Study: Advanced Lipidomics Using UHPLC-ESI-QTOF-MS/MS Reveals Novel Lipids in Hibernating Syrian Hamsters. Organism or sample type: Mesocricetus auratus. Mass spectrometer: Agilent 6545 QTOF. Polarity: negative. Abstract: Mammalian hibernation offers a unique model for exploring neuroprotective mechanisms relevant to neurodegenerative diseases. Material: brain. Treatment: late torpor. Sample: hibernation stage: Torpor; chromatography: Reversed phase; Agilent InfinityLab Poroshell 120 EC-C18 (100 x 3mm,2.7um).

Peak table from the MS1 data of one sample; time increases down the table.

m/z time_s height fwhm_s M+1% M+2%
219.102 67 1.2e3 3 - -
171.138 67 5.8e3 3 13 -
341.212 67 1.7e3 5 26 -
325.215 67 8.1e2 7 - -
430.125 69 9.5e2 3 - -
169.972 69 8.0e2 4 - -
289.087 70 2.3e3 4 - -
161.006 71 2.3e3 50 - -
371.065 71 1.5e3 4 38 -
317.212 71 1.5e3 3 30 -
387.156 72 2.2e3 4 27 -
301.218 72 1.1e3 3 - -
295.227 72 2.2e3 11 - -
194.082 74 2.5e3 3 - -
293.211 74 1.0e3 6 - -
289.087 75 2.2e3 5 - -
265.147 75 6.2e3 3 14 -
313.078 77 4.1e3 3 21 -
223.028 77 3.6e3 3 24 11
185.155 77 2.4e3 3 - -
239.061 77 2.3e3 4 - -
297.047 77 1.2e3 3 - -
297.153 77 1.4e3 9 28 -
243.196 77 9.3e2 5 - -
307.191 77 8.4e2 3 - -
299.026 78 8.7e2 6 - -
208.097 78 5.1e3 3 12 -
321.241 78 8.2e2 8 - -
428.208 79 1.5e3 3 - -
385.140 79 1.2e3 3 - -
178.973 80 1.0e3 43 - -
297.243 83 4.4e3 4 26 -
299.258 83 1.0e3 8 - -
309.174 85 3.1e3 3 - -
216.978 86 1.1e3 25 - -
233.155 86 1.1e3 4 - -
311.168 87 4.4e3 9 20 9
317.212 87 1.6e3 3 31 -
347.258 88 1.3e3 10 30 -
223.027 88 2.1e3 5 - -
396.218 89 9.1e2 4 - -
319.228 89 4.5e3 4 23 -
341.211 90 1.3e3 3 - -
250.144 90 3.2e3 3 23 -
485.069 91 2.3e3 3 29 40
353.201 91 1.8e3 3 - -
343.227 92 3.2e3 4 26 -
455.291 93 1.6e3 4 28 -
397.226 94 8.9e2 3 - -
619.288 94 1.3e3 3 - -
223.027 98 2.6e3 4 - -
239.061 98 1.9e3 4 - -
149.009 98 1.7e3 3 - -
313.077 98 9.8e2 3 - -
165.041 99 3.5e3 3 21 19
590.249 100 1.7e3 5 34 -
414.264 100 8.3e2 3 - -
217.002 101 2.8e3 144 - -
282.957 101 2.2e3 72 - -
619.288 101 2.2e3 4 33 -
285.044 101 1.2e3 3 - -
200.954 101 1.0e3 62 - -
433.316 102 1.9e3 8 29 -
325.184 103 4.3e3 13 20 -
555.272 103 3.0e3 4 33 -
431.301 104 4.0e3 4 27 -
384.254 104 2.3e3 3 27 -
293.178 105 2.8e3 4 31 -
410.237 105 1.8e3 3 - -
221.154 105 1.3e3 3 25 -
124.966 105 2.3e3 104 - -
360.254 107 2.6e3 3 30 -
531.272 107 8.4e2 4 - -
531.213 109 4.6e3 3 30 -
269.212 110 1.8e3 4 22 -
123.969 113 2.9e3 82 - -
374.269 113 1.4e3 3 - -
271.227 113 8.7e2 12 - -
432.305 115 8.2e2 3 - -
433.317 116 1.2e3 4 36 -
223.024 117 1.0e3 15 - -
626.346 117 1.5e3 4 27 -
552.330 118 2.1e3 6 33 -
388.285 118 2.4e3 3 - -
364.960 119 1.4e3 64 - -
342.264 119 5.8e3 4 21 -
251.201 120 3.8e3 8 19 -
441.202 120 1.1e3 4 40 -
180.940 121 1.3e3 62 - -
446.963 121 1.2e3 61 - -
409.307 121 1.0e3 4 - -
431.301 121 3.0e3 4 - -
602.346 121 2.1e3 4 38 -
239.201 122 7.1e3 4 19 -
450.262 123 2.1e3 4 24 -
571.288 123 1.6e3 4 - -
337.205 123 1.5e3 3 - -
433.317 123 1.3e3 4 44 -
606.280 123 1.7e3 4 34 -
297.243 123 1.6e3 12 - -
1006.009 123 1.4e3 88 - -
688.284 123 1.1e3 4 38 -
362.237 123 9.4e2 3 - -
522.283 124 1.7e3 4 28 -
496.268 125 1.1e3 4 45 -
160.934 125 1.1e3 40 - -
340.203 125 8.8e2 13 - -
708.349 126 1.1e3 4 49 -
664.286 126 1.1e3 4 - -
312.254 127 1.4e3 4 - -
582.281 127 2.0e3 3 31 -
226.163 129 1.1e3 23 - -
483.273 129 8.3e2 4 - -
684.349 130 1.3e3 4 37 -
368.280 130 4.4e3 5 21 -
509.289 130 1.4e3 4 36 -
688.283 131 5.5e3 4 35 9
632.274 131 1.4e3 4 32 -
309.204 131 1.4e3 4 - -
710.265 131 1.2e3 4 43 -
1071.543 131 9.2e2 2 70 -
770.287 131 2.1e3 4 38 15
622.254 131 1.8e3 4 30 -
644.235 131 1.7e3 4 34 -
726.239 131 1.2e3 5 42 -
1049.562 131 1.1e3 3 70 -
597.304 131 1.0e3 5 38 -
714.277 131 8.4e2 5 - -
628.262 131 8.2e2 4 - -
167.975 132 2.5e3 122 - -
852.289 132 1.2e3 5 57 -
546.261 132 9.5e2 4 - -
748.220 132 8.5e2 5 54 -
101.967 132 2.6e3 142 - -
578.346 133 2.4e3 4 35 -
388.252 134 1.3e3 4 31 -
522.282 134 4.5e3 5 31 -
326.269 134 8.6e2 4 - -
544.265 135 1.2e3 4 - -
746.286 135 2.0e3 4 30 -
598.254 135 1.5e3 4 33 -
828.289 135 1.1e3 4 40 -
702.239 135 1.0e3 5 - -
664.283 136 4.5e3 4 32 8
620.236 136 1.6e3 4 37 -
608.277 136 1.2e3 5 - -
686.266 136 9.6e2 4 42 -
806.224 136 8.5e2 4 - -
359.062 136 1.2e3 4 - -
285.043 136 1.1e3 3 - -
387.025 137 1.0e3 32 - -
165.041 138 1.9e3 4 - -
313.077 138 1.0e3 5 34 -
347.011 138 9.5e2 35 - -
358.249 138 8.3e2 16 - -
338.268 138 3.2e3 4 29 -
149.009 138 8.1e2 4 - -
476.278 139 2.4e3 4 28 -
340.285 139 1.1e3 3 - -
509.288 139 2.3e3 4 39 -
102.965 141 1.9e3 99 - -
279.268 142 9.3e2 4 - -
323.259 142 2.4e3 4 24 -
417.222 142 1.0e3 3 - -
143.991 143 1.2e3 12 - -
335.220 143 2.6e3 4 23 -
423.251 144 2.5e3 4 34 -
352.286 144 1.8e3 4 23 -
434.233 144 1.2e3 4 - -
737.246 144 8.5e2 5 - -
135.118 144 8.3e2 4 - -
301.217 145 2.1e3 3 20 -
666.485 145 2.0e3 4 39 -
385.191 145 1.6e3 4 26 46
822.565 145 1.4e3 3 71 -
517.233 145 1.3e3 5 - -
325.567 145 1.2e3 4 - -
747.541 145 1.1e3 3 60 -
392.245 145 9.7e2 4 - -
507.213 145 8.0e2 4 - -
1248.234 145 6.1e3 4 39 11
435.230 145 5.0e3 4 25 -
759.457 145 4.5e3 3 53 18
573.242 145 4.3e3 5 37 11
412.211 145 4.2e3 4 27 9
553.400 145 3.7e3 4 43 10
363.209 145 3.4e3 4 23 33
191.180 145 3.4e3 4 - -
349.214 145 3.1e3 4 25 -
841.461 145 2.7e3 3 58 -
447.192 145 2.6e3 4 33 20
229.195 145 2.3e3 4 18 -
545.210 145 2.2e3 5 27 -
411.216 145 2.1e3 4 - -
529.195 145 2.0e3 5 33 -
735.522 145 1.8e3 3 52 35
305.215 145 1.8e3 7 22 -
309.222 145 1.4e3 3 - -
431.218 145 1.3e3 4 - -
813.429 145 1.2e3 3 42 -
733.526 145 1.2e3 3 45 -
923.462 145 1.2e3 3 60 -
636.348 145 1.1e3 4 50 -
633.180 145 1.0e3 6 - -
427.158 145 9.0e2 4 37 -
451.193 145 8.9e2 3 - -
797.413 145 8.6e2 3 74 -
393.242 146 3.3e3 4 30 17
655.244 146 2.3e3 5 33 -
463.207 146 1.3e3 4 31 -
249.186 146 1.3e3 4 - -
429.209 146 1.2e3 4 - -
485.222 146 1.0e3 4 - -
175.149 146 9.5e2 4 - -
551.175 146 8.7e2 4 32 -
715.181 147 8.4e2 6 46 -
200.892 149 1.2e3 24 - -
364.959 150 1.0e3 8 - -
452.277 151 3.6e3 4 32 -
366.301 151 1.6e3 5 31 -
206.936 151 1.1e3 8 - -
356.280 151 3.5e3 4 28 -
146.966 151 1.2e3 9 - -
347.011 151 1.1e3 8 - -
446.963 151 1.0e3 7 - -
526.293 151 9.9e2 4 37 -
296.259 151 8.8e2 3 - -
1006.009 152 1.2e3 7 - -
329.046 152 5.7e3 3 20 23
361.259 152 4.9e3 4 18 -
305.285 152 1.7e3 3 - -
387.025 152 1.2e3 6 - -
223.023 152 8.8e2 5 - -
461.107 153 2.3e3 4 24 -
349.274 153 5.6e3 5 26 -
449.267 153 2.7e3 4 30 -
282.252 153 1.3e3 12 - -
589.233 154 1.1e3 5 - -
713.247 154 8.6e2 7 - -
631.244 155 2.2e3 6 33 -
439.207 155 1.4e3 5 - -
609.179 155 1.0e3 4 - -
473.283 155 9.2e2 6 - -
543.225 155 9.1e2 4 - -
600.499 155 8.9e2 2 - -
483.213 155 8.3e2 4 - -
529.401 155 4.6e3 4 39 -
549.241 155 4.5e3 5 30 -
388.211 155 3.9e3 4 21 -
369.242 155 3.4e3 4 25 10
325.214 155 3.3e3 4 29 -
793.460 155 2.8e3 3 49 14
285.222 155 2.6e3 4 22 -
711.522 155 2.6e3 4 53 24
642.484 155 2.3e3 4 45 -
361.191 155 1.6e3 4 - -
521.210 155 1.3e3 5 33 -
875.463 155 1.3e3 4 47 -
407.217 155 1.3e3 5 25 -
399.220 155 1.1e3 4 24 -
489.220 155 9.8e2 4 - -
765.429 155 9.0e2 3 48 -
461.223 155 8.8e2 4 - -
645.428 155 8.2e2 2 53 -
1224.234 156 6.4e3 4 44 12
711.457 156 5.8e3 3 48 14
411.230 156 5.0e3 4 24 7
423.191 156 2.6e3 4 28 27
387.216 156 1.8e3 5 - -
410.233 156 1.7e3 4 - -
723.541 156 1.4e3 4 49 -
824.581 156 1.3e3 3 65 -
709.526 156 1.3e3 4 47 -
955.675 156 1.2e3 2 56 -
391.224 156 1.0e3 5 - -
368.245 156 9.9e2 5 - -
405.209 156 9.9e2 5 - -
205.196 156 9.1e2 3 - -
880.568 156 3.1e3 3 58 17
231.211 156 2.0e3 4 24 -
480.312 156 1.8e3 4 29 -
505.194 156 1.4e3 5 30 -
962.570 156 1.3e3 3 67 -
592.302 156 1.3e3 5 29 30
662.360 156 1.0e3 6 - -
1037.678 156 8.7e2 3 58 -
557.321 156 8.0e2 2 - -
491.238 157 1.9e3 4 31 59
530.302 157 8.5e2 3 - -
542.291 157 7.3e3 3 40 9
636.349 157 5.9e3 5 41 7
718.352 157 2.2e3 5 42 -
502.293 157 1.7e3 5 - -
223.026 158 1.1e3 8 - -
800.355 158 9.6e2 5 - -
239.066 158 8.8e2 18 - -
526.293 159 4.2e3 3 26 -
395.240 160 1.1e3 4 - -
362.939 160 8.7e2 11 - -
361.236 161 6.2e3 4 28 -
227.201 161 5.9e3 4 17 -
443.240 161 2.4e3 4 26 -
321.244 161 1.3e3 3 - -
360.942 161 8.7e2 14 - -
505.400 161 8.3e2 4 - -
377.216 161 1.8e3 4 33 88
407.316 161 1.4e3 4 35 -
525.242 161 1.1e3 4 - -
299.258 161 1.1e3 13 - -
607.245 161 8.2e2 3 - -
616.283 162 2.4e3 4 31 -
560.295 162 2.0e3 4 32 -
479.321 162 1.9e3 20 - -
642.296 162 1.2e3 4 - -
420.965 162 9.3e2 16 - -
534.281 162 4.3e3 4 28 -
698.286 162 1.2e3 4 33 -
430.296 163 5.7e3 4 34 6
291.232 163 1.9e3 4 - -
398.898 165 8.0e2 27 - -
528.309 165 3.8e3 4 36 -
618.316 166 8.8e2 4 - -
454.925 166 8.3e2 7 - -
662.365 167 6.6e3 4 31 9
744.367 167 2.6e3 5 48 12
1006.009 167 1.4e3 24 25 -
826.370 167 1.3e3 4 46 -
663.249 167 8.6e2 5 - -
506.324 167 8.2e2 4 - -
517.255 167 1.6e3 4 33 -
394.904 167 1.3e3 30 - -
407.257 167 1.3e3 4 31 -
606.356 167 1.2e3 4 35 -
502.293 167 1.1e3 4 - -
700.320 167 8.1e2 5 - -
346.274 168 4.0e3 4 31 -
360.254 168 8.5e2 3 - -
382.295 169 6.3e3 4 28 -
411.251 169 1.1e3 3 - -
630.377 169 9.9e2 3 - -
363.290 170 1.2e3 4 - -
599.319 171 6.9e3 4 30 10
434.981 171 1.2e3 22 - -
461.290 171 4.5e3 3 - -
285.181 171 2.4e3 212 - -
806.305 171 1.4e3 5 40 -
586.290 171 1.1e3 5 47 -
500.275 172 1.2e3 3 - -
598.251 172 1.1e3 4 - -
668.294 172 9.0e2 3 - -
642.299 172 4.9e3 4 34 7
724.302 172 2.8e3 4 36 -
664.281 172 1.6e3 4 - -
576.269 172 1.0e3 5 36 -
680.255 172 8.4e2 4 - -
285.270 173 1.2e3 17 - -
524.299 174 6.2e3 5 28 8
546.280 174 1.4e3 5 - -
610.312 174 1.7e3 4 48 -
692.314 174 1.1e3 3 40 -
411.251 175 4.7e3 3 27 5
433.272 175 3.7e3 4 30 -
427.231 175 1.5e3 4 41 64
493.254 175 1.4e3 4 36 -
414.226 175 8.0e2 3 - -
341.305 175 2.9e3 3 21 -
305.215 176 1.6e3 16 - -
178.944 176 1.0e3 34 - -
365.266 176 1.0e3 15 - -
437.246 176 9.1e2 5 - -
158.938 176 9.0e2 10 - -
437.290 176 4.9e3 3 26 -
340.285 176 9.5e2 3 - -
309.222 177 1.1e3 4 - -
387.274 177 1.0e3 2 - -
375.275 178 1.2e3 4 - -
102.974 179 8.2e2 16 - -
176.949 179 1.2e3 8 - -
387.251 180 3.4e3 4 22 -
469.254 180 1.1e3 4 - -
403.231 180 8.9e2 4 38 71
351.289 180 1.0e3 4 30 -
282.957 181 1.6e3 36 - -
169.984 181 1.1e3 7 - -
446.963 181 1.0e3 9 - -
387.025 182 1.6e3 26 - -
285.221 182 8.4e2 3 - -
407.316 183 1.6e3 4 32 -
436.977 183 1.1e3 25 - -
625.058 183 9.9e2 4 - -
354.301 183 8.3e2 3 - -
149.009 183 1.4e3 3 - -
396.901 183 1.3e3 29 - -
571.110 183 1.0e3 4 - -
297.047 184 4.2e3 3 28 18
165.041 184 4.1e3 3 - -
518.287 184 1.8e3 4 52 16
305.216 184 1.7e3 5 - -
295.225 184 1.2e3 5 - -
321.242 184 1.1e3 5 34 -
